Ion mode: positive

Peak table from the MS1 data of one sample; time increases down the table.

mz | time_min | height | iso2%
578.109 | 4.68 | 2.3e1 | -
445.082 | 4.71 | 2.4e1 | -
100.513 | 4.71 | 1.5e1 | -
130.012 | 4.73 | 1.3e1 | -
130.970 | 4.74 | 5.2e1 | -
452.090 | 4.74 | 3.2e1 | -
316.029 | 4.74 | 2.0e1 | -
831.158 | 4.74 | 5.6e1 | -
735.847 | 4.74 | 3.5e1 | -
111.987 | 4.78 | 1.7e1 | -
787.141 | 4.79 | 3.0e1 | -
128.954 | 4.79 | 4.8e1 | -
113.966 | 4.80 | 5.1e1 | -
207.061 | 4.81 | 4.5e1 | -
112.023 | 4.81 | 1.5e1 | -
678.030 | 4.84 | 3.1e1 | -
209.152 | 4.84 | 1.6e1 | -
102.015 | 4.84 | 1.6e1 | -
854.061 | 4.85 | 4.5e1 | -
857.051 | 4.85 | 1.9e1 | -
1625.178 | 4.86 | 3.3e1 | -
798.080 | 4.86 | 3.2e1 | -
211.127 | 4.87 | 4.1e1 | -
624.223 | 4.87 | 4.1e1 | -
809.103 | 4.87 | 3.6e1 | -
783.105 | 4.87 | 3.4e1 | -
1594.171 | 4.88 | 5.3e1 | -
1543.280 | 4.88 | 4.8e1 | -
785.117 | 4.88 | 4.5e1 | -
413.039 | 4.88 | 4.1e1 | -
824.556 | 4.88 | 2.0e1 | -
398.037 | 4.88 | 1.3e1 | -
110.018 | 4.90 | 1.2e1 | -
509.097 | 4.91 | 6.6e1 | -
301.058 | 4.92 | 6.7e1 | -
463.100 | 4.92 | 4.4e1 | -
641.144 | 4.92 | 1.5e1 | -
607.125 | 4.93 | 2.2e1 | -
247.127 | 4.93 | 1.9e1 | -
401.123 | 4.96 | 3.0e1 | -
581.112 | 4.96 | 6.9e1 | -
495.093 | 4.96 | 4.3e1 | -
319.029 | 4.96 | 1.3e1 | -
568.128 | 4.97 | 1.4e1 | -
182.189 | 4.98 | 7.0e1 | -
624.225 | 4.98 | 2.0e1 | -
130.012 | 4.98 | 1.7e1 | -
591.164 | 4.99 | 1.3e1 | -
111.021 | 5.01 | 3.8e1 | -
510.197 | 5.01 | 5.2e1 | -
624.245 | 5.01 | 2.8e1 | -
534.177 | 5.01 | 2.2e1 | -
594.225 | 5.02 | 7.3e1 | -
649.204 | 5.02 | 2.0e1 | -
209.147 | 5.03 | 6.3e1 | -
569.780 | 5.03 | 4.5e1 | -
371.181 | 5.03 | 4.4e1 | -
638.136 | 5.03 | 4.1e1 | -
102.018 | 5.03 | 1.5e1 | -
701.118 | 5.04 | 5.9e1 | -
561.117 | 5.05 | 1.7e1 | -
655.133 | 5.06 | 7.0e1 | -
113.968 | 5.06 | 5.5e1 | -
596.225 | 5.06 | 3.8e1 | -
158.003 | 5.06 | 3.4e1 | -
347.058 | 5.08 | 4.3e1 | -
478.082 | 5.10 | 4.0e1 | -
145.053 | 5.10 | 2.6e1 | -
307.090 | 5.11 | 6.4e1 | -
470.230 | 5.11 | 3.4e1 | -
838.669 | 5.11 | 2.7e1 | -
271.071 | 5.11 | 1.7e1 | -
552.217 | 5.12 | 4.9e1 | -
186.953 | 5.12 | 2.9e1 | -
112.018 | 5.12 | 2.1e1 | -
115.968 | 5.12 | 1.4e1 | -
551.134 | 5.12 | 1.3e1 | -
114.975 | 5.13 | 1.3e1 | -
570.148 | 5.13 | 1.3e1 | -
393.172 | 5.14 | 5.0e1 | -
111.023 | 5.15 | 3.8e1 | -
803.145 | 5.16 | 3.5e1 | -
158.008 | 5.16 | 3.0e1 | -
130.967 | 5.17 | 4.6e1 | -
158.003 | 5.17 | 3.4e1 | -
186.958 | 5.18 | 3.2e1 | -
641.174 | 5.18 | 1.5e1 | -
130.005 | 5.18 | 1.4e1 | -
799.101 | 5.18 | 7.0e1 | -
128.954 | 5.18 | 3.9e1 | -
336.168 | 5.18 | 3.8e1 | -
477.247 | 5.20 | 5.7e1 | -
315.216 | 5.20 | 4.3e1 | -
111.988 | 5.20 | 1.6e1 | -
357.114 | 5.21 | 4.6e1 | -
113.970 | 5.22 | 4.9e1 | -
110.023 | 5.22 | 1.3e1 | -
130.969 | 5.23 | 6.0e1 | -
796.245 | 5.23 | 4.1e1 | -
550.195 | 5.23 | 3.1e1 | -
